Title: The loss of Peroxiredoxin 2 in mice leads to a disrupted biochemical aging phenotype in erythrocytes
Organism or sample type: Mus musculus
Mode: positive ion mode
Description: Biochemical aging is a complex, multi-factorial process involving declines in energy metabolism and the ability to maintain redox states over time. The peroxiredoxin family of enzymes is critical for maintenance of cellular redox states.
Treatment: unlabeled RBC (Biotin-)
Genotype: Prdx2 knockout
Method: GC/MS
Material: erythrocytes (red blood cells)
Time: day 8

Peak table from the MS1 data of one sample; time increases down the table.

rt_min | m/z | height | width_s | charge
17.70 | 194.1 | 6.6e4 | 4 | -
17.70 | 177.2 | 6.3e4 | 2 | -
17.70 | 117.0 | 7.8e4 | 2 | -
17.70 | 131.0 | 6.5e4 | 2 | -
17.71 | 280.2 | 1.2e5 | 2 | -
17.71 | 283.1 | 1.6e5 | 5 | -
17.71 | 356.6 | 7.3e4 | 2 | -
17.71 | 431.2 | 6.1e4 | 3 | 1
17.72 | 295.2 | 6.7e4 | 3 | -
17.73 | 204.8 | 1.1e5 | 5 | -
17.73 | 356.1 | 7.9e4 | 1 | -
17.73 | 203.1 | 6.5e4 | 2 | -
17.73 | 132.1 | 8.1e4 | 1 | -
17.73 | 145.3 | 6.3e4 | 3 | -
17.74 | 265.1 | 1.4e5 | 2 | -
17.74 | 343.2 | 1.4e5 | 1 | -
17.74 | 177.1 | 8.7e4 | 1 | -
17.74 | 129.1 | 7.1e4 | 3 | -
17.74 | 77.1 | 6.7e4 | 3 | -
17.74 | 489.1 | 6.4e4 | 2 | -
17.75 | 95.6 | 1.2e5 | 1 | -
17.75 | 210.2 | 7.7e4 | 3 | -
17.76 | 280.2 | 1.2e5 | 2 | -
17.76 | 134.0 | 7.2e4 | 2 | -
17.77 | 204.2 | 8.0e4 | 3 | -
17.77 | 356.1 | 6.2e4 | 2 | -
17.78 | 283.7 | 6.7e4 | 2 | -
17.78 | 342.1 | 1.7e5 | 2 | -
17.79 | 77.1 | 6.2e4 | 5 | -
17.80 | 430.2 | 8.5e4 | 6 | -
17.80 | 135.1 | 6.4e4 | 1 | -
17.80 | 194.2 | 7.1e4 | 1 | -
17.81 | 280.0 | 9.4e4 | 2 | -
17.81 | 325.0 | 2.0e5 | 4 | -
17.81 | 95.4 | 1.1e5 | 1 | -
17.81 | 149.1 | 9.3e4 | 3 | -
17.81 | 328.1 | 7.0e4 | 5 | -
17.82 | 355.2 | 1.5e5 | 2 | -
17.82 | 192.1 | 1.3e5 | 3 | -
17.82 | 204.8 | 1.1e5 | 2 | -
17.82 | 146.3 | 7.4e4 | 2 | -
17.82 | 117.0 | 6.9e4 | 3 | -
17.82 | 71.1 | 6.5e4 | 3 | -
17.83 | 220.9 | 1.6e5 | 2 | -
17.83 | 280.6 | 2.3e5 | 1 | -
17.83 | 132.5 | 1.7e5 | 2 | -
17.83 | 55.1 | 7.3e4 | 3 | -
17.83 | 96.6 | 8.6e4 | 2 | -
17.84 | 133.1 | 2.4e5 | 12 | -
17.84 | 205.7 | 1.7e5 | 3 | -
17.84 | 97.0 | 8.9e4 | 2 | -
17.84 | 163.0 | 6.5e4 | 2 | -
17.84 | 204.1 | 6.2e4 | 4 | -
17.85 | 284.0 | 6.7e4 | 2 | -
17.85 | 103.0 | 7.1e4 | 2 | -
17.85 | 295.2 | 6.3e4 | 2 | -
17.86 | 197.2 | 7.5e4 | 1 | -
17.86 | 431.5 | 6.5e4 | 2 | -
17.88 | 72.2 | 8.9e4 | 2 | -
17.89 | 59.1 | 8.9e4 | 2 | -
17.89 | 431.2 | 6.7e4 | 2 | -
17.90 | 251.1 | 1.0e5 | 4 | -
17.90 | 204.4 | 7.7e4 | 3 | -
17.90 | 399.1 | 6.7e4 | 1 | -
17.90 | 414.9 | 8.7e4 | 5 | -
17.90 | 176.8 | 7.1e4 | 2 | -
17.90 | 76.6 | 6.5e4 | 2 | -
17.90 | 149.0 | 1.0e5 | 2 | -
17.90 | 339.9 | 7.1e4 | 2 | -
17.91 | 295.0 | 7.2e4 | 2 | 1
17.91 | 131.1 | 7.1e4 | 2 | -
17.91 | 190.3 | 6.4e4 | 2 | -
17.91 | 343.1 | 9.4e4 | 4 | -
17.91 | 222.3 | 6.2e4 | 2 | -
17.92 | 194.0 | 9.0e4 | 1 | -
17.93 | 149.3 | 7.0e4 | 2 | -
17.93 | 356.1 | 8.0e4 | 3 | -
17.93 | 253.1 | 6.2e4 | 3 | -
17.94 | 355.2 | 1.1e5 | 4 | -
17.94 | 176.9 | 6.9e4 | 2 | -
17.94 | 204.8 | 6.9e4 | 1 | -
17.94 | 162.9 | 6.8e4 | 3 | -
17.94 | 280.3 | 1.2e5 | 2 | -
17.95 | 340.2 | 8.1e4 | 4 | -
17.95 | 327.2 | 7.2e4 | 2 | -
17.95 | 78.1 | 6.7e4 | 3 | -
17.95 | 119.0 | 8.7e4 | 3 | -
17.95 | 266.2 | 8.2e4 | 2 | -
17.95 | 356.3 | 6.7e4 | 3 | -
17.96 | 357.1 | 7.3e4 | 1 | -
17.97 | 131.6 | 7.3e4 | 2 | -
17.97 | 401.0 | 6.5e4 | 2 | -
17.98 | 203.5 | 6.1e4 | 5 | -
17.98 | 343.1 | 9.9e4 | 6 | 1
17.98 | 249.0 | 9.5e4 | 7 | -
17.98 | 114.9 | 6.6e4 | 3 | -
17.98 | 59.0 | 6.5e4 | 3 | -
17.99 | 210.1 | 7.3e4 | 2 | -
18.02 | 222.1 | 6.9e4 | 2 | -
